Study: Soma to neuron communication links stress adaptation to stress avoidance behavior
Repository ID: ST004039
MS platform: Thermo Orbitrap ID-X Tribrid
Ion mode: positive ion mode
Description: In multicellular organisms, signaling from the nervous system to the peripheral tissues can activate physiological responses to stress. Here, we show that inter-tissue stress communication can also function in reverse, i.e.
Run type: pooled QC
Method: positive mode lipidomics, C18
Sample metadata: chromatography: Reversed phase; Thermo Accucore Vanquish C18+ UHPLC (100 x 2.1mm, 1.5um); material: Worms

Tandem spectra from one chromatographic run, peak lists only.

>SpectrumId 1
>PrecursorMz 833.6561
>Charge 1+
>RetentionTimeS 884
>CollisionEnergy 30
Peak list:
98.4841, 72
115.7550, 88
118.3059, 80
124.7677, 73
184.0734, 999
718.1007, 91
END

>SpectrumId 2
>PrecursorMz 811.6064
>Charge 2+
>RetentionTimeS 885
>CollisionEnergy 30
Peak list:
184.0731, 999
185.0772, 33
504.3415, 67
518.3573, 31
617.5529, 58
639.5334, 76
763.5327, 76
764.5306, 35
800.6100, 40
822.5925, 104
823.5949, 65
END

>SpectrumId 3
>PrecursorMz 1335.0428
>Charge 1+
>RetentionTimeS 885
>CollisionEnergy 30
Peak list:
210.0424, 752
219.8214, 999
372.4125, 937
409.8564, 851
435.7873, 809
END

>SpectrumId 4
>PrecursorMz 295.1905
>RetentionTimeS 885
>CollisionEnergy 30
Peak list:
66.5409, 988
67.1096, 999
END

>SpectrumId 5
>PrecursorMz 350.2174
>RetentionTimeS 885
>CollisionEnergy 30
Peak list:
58.7854, 997
279.2379, 954
348.2911, 999
END

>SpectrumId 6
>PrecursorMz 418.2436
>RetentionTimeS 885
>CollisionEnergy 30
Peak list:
55.7174, 999
61.0295, 761
70.3552, 920
123.1443, 887
185.0807, 836
END

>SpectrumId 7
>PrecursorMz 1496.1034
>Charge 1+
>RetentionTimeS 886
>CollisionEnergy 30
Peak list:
184.0737, 202
311.2953, 508
361.2751, 472
362.2785, 162
603.5342, 999
604.5411, 461
605.5471, 169
696.6434, 167
1372.5941, 156
END

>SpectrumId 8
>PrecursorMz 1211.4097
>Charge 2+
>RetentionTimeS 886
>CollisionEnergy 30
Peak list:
184.0732, 999
184.0932, 62
190.4370, 42
203.8601, 37
270.1340, 47
363.7857, 36
504.3441, 162
518.3594, 82
575.5102, 42
617.5531, 93
639.5303, 205
640.5382, 72
763.5250, 168
764.5197, 49
800.6187, 152
801.6229, 49
822.5992, 342
823.6013, 75
2286.6636, 51
2415.0505, 42
END

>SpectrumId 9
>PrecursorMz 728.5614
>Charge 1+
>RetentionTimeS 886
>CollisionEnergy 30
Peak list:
85.1012, 658
102.9696, 493
223.8497, 378
344.3033, 480
587.5392, 999
END

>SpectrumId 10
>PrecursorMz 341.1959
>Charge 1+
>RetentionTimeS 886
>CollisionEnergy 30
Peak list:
51.9388, 731
145.0053, 993
179.1915, 906
329.2574, 999
END

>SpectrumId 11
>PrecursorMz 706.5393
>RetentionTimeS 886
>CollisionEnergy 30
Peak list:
495.2659, 838
551.3309, 999
565.5222, 878
607.3999, 812
END

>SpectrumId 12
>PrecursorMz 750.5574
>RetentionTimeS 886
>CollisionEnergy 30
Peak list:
88.1120, 999
115.2838, 173
115.2949, 303
134.9634, 241
173.7428, 233
203.7325, 212
240.3905, 216
END

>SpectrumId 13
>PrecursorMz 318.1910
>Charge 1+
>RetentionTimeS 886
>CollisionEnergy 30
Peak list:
91.3297, 999
144.3707, 896
171.2565, 993
177.9512, 910
194.8364, 997
313.2812, 924
END

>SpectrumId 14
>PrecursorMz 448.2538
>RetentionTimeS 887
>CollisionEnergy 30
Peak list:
50.2156, 604
56.3457, 595
88.1121, 999
147.8627, 547
END

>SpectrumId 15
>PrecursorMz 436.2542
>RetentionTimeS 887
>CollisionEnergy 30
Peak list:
68.5322, 667
85.6458, 666
114.8212, 695
149.0238, 999
269.8723, 758
411.3049, 659
END

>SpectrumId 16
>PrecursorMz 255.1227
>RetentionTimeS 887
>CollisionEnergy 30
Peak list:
99.0806, 714
108.6718, 851
153.6810, 782
191.8437, 734
236.0691, 873
249.6425, 999
END

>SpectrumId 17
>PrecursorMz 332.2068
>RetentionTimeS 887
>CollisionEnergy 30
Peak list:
143.8199, 940
158.9986, 920
232.7765, 904
255.1222, 999
END

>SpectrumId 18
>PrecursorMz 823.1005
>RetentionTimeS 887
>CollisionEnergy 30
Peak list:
86.0963, 208
95.0852, 32
146.9817, 999
617.5505, 261
618.5522, 89
639.5322, 508
640.5356, 221
763.5244, 270
764.5275, 144
END

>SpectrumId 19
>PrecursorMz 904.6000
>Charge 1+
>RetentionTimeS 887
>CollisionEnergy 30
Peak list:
146.9824, 756
184.0734, 602
617.5532, 420
639.5341, 886
763.5286, 939
822.5989, 999
860.0372, 229
END

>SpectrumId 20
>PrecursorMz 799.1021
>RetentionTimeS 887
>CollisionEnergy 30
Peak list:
86.0965, 44
146.9817, 79
184.0731, 999
END

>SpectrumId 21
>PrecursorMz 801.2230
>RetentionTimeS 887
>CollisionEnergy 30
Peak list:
184.0734, 999
185.0765, 46
END

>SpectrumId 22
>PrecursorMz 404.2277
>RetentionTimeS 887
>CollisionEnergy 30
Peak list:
69.0781, 827
70.0897, 842
88.1118, 999
END

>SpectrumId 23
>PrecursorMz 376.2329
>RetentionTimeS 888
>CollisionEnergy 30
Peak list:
58.0569, 999
70.0731, 996
79.0806, 862
155.0079, 889
351.8128, 899
END

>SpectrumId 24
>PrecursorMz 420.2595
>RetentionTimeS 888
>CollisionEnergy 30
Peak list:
58.9820, 833
116.8890, 691
187.2155, 895
206.0154, 738
321.2093, 999
END

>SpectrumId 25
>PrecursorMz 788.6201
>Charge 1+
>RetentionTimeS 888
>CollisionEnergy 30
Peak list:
184.0732, 999
185.0772, 87
END

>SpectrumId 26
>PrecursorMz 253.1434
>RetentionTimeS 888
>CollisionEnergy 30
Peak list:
77.0391, 799
80.9444, 970
115.0747, 854
170.9679, 999
END

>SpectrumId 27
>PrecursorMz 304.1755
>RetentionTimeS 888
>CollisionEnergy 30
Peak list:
54.3124, 858
56.0989, 890
60.1954, 846
65.7921, 917
70.9249, 840
103.4004, 922
123.6250, 997
150.6422, 828
154.7803, 766
296.6059, 999
299.1725, 859
END

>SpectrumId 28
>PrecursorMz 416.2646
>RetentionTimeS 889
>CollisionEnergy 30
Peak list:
78.6436, 895
88.1125, 999
180.4539, 884
380.9989, 857
END

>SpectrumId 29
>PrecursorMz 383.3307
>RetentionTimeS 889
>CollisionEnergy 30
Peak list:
90.7736, 224
383.3286, 999
END

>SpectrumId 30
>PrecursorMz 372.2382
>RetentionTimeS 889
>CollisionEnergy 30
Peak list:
55.7809, 530
61.3147, 572
80.8357, 576
82.3933, 505
88.1119, 999
102.7915, 540
122.0683, 507
134.9132, 592
END

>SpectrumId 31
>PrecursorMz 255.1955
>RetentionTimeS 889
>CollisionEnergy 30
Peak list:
67.1313, 807
77.4050, 782
78.8478, 916
92.6440, 843
178.6295, 775
201.0892, 875
230.3740, 795
230.8144, 781
231.7453, 999
END

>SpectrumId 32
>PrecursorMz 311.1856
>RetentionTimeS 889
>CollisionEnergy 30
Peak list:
64.1851, 980
71.9250, 999
123.0804, 942
131.4357, 972
END

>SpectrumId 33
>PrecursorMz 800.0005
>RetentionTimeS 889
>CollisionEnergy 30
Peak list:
184.0735, 999
END

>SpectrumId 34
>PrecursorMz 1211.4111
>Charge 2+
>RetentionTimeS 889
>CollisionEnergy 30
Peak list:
184.0733, 999
196.4027, 129
371.7673, 136
764.5256, 210
823.5952, 330
1064.8195, 153
END

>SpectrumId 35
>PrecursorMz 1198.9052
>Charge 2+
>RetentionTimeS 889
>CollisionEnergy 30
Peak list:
184.0731, 999
200.8373, 158
202.9737, 133
445.2631, 137
716.9633, 141
763.5255, 188
822.5988, 377
823.6022, 141
1649.4585, 154
2100.9617, 149
END

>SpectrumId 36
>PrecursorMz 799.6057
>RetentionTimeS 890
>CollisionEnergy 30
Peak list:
86.0963, 30
184.0734, 999
END

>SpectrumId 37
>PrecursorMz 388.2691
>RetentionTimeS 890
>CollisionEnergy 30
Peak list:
63.2693, 410
66.2259, 340
88.1120, 999
95.9088, 367
117.4670, 430
137.6324, 343
190.6849, 400
END

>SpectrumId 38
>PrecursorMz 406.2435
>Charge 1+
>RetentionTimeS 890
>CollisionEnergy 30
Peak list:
56.3287, 849
57.0378, 860
57.8869, 804
61.1111, 999
67.2233, 933
69.7740, 820
81.6106, 781
97.8897, 782
156.4233, 825
163.2825, 824
199.4743, 789
201.9804, 780
264.6189, 892
END

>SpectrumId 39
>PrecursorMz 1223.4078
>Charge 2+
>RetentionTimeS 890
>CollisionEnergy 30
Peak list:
170.2989, 110
229.3658, 98
288.6228, 95
343.5789, 87
617.5491, 214
639.5287, 639
640.5386, 534
763.5282, 540
764.5321, 400
822.5958, 999
823.6024, 667
824.6080, 193
1807.4668, 98
1860.7710, 115
2399.0381, 101
2422.4612, 97
END

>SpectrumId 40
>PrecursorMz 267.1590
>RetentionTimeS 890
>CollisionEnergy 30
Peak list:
51.5150, 827
55.6383, 768
221.3475, 999
END

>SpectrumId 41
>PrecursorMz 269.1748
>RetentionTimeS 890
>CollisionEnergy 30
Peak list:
63.8785, 799
69.2762, 999
77.3387, 891
81.1691, 793
89.9733, 890
95.2347, 747
105.0185, 768
165.4751, 835
209.6908, 849
214.0227, 731
END

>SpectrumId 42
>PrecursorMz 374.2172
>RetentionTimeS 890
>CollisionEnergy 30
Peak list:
88.1120, 999
228.2862, 538
327.0837, 671
334.4026, 538
END

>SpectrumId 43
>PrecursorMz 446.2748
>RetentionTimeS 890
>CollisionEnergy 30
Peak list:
75.9659, 366
88.1120, 999
102.1275, 479
172.0220, 380
272.3385, 480
295.1871, 354
311.7974, 371
END

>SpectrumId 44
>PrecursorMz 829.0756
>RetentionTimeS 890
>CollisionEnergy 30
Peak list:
184.0732, 999
185.0771, 252
269.1789, 75
413.7670, 77
504.3458, 379
518.3632, 209
END

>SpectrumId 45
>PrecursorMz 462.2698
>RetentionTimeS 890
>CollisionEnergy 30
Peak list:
57.5741, 829
88.1118, 999
115.5099, 632
END

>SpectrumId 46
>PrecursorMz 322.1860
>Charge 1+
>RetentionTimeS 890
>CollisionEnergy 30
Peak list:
70.0066, 901
99.0439, 837
116.9387, 822
146.8176, 999
END

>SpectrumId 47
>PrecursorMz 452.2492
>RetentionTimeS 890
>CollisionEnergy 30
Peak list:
50.6758, 658
239.1497, 999
403.8784, 615
END

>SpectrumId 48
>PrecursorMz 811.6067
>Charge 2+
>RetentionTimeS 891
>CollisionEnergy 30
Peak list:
184.0733, 999
185.0766, 41
504.3455, 49
617.5554, 43
628.5436, 55
639.5345, 94
763.5271, 86
764.5309, 43
800.6182, 46
801.6204, 31
811.6048, 58
822.6017, 103
823.5982, 58
1001.7783, 32
END

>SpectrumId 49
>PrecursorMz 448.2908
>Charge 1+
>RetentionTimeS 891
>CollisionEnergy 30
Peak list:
65.0945, 243
88.1120, 999
89.0632, 282
353.9906, 257
END

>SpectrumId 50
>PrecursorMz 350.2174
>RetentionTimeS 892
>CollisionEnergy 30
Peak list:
68.5109, 909
152.3788, 999
165.1972, 926
END

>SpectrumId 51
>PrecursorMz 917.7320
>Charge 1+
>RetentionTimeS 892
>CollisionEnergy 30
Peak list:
115.1044, 33
184.0732, 999
218.9281, 35
300.0152, 80
301.0141, 100
302.0128, 36
485.1418, 41
504.3472, 116
518.3586, 110
800.6204, 55
END
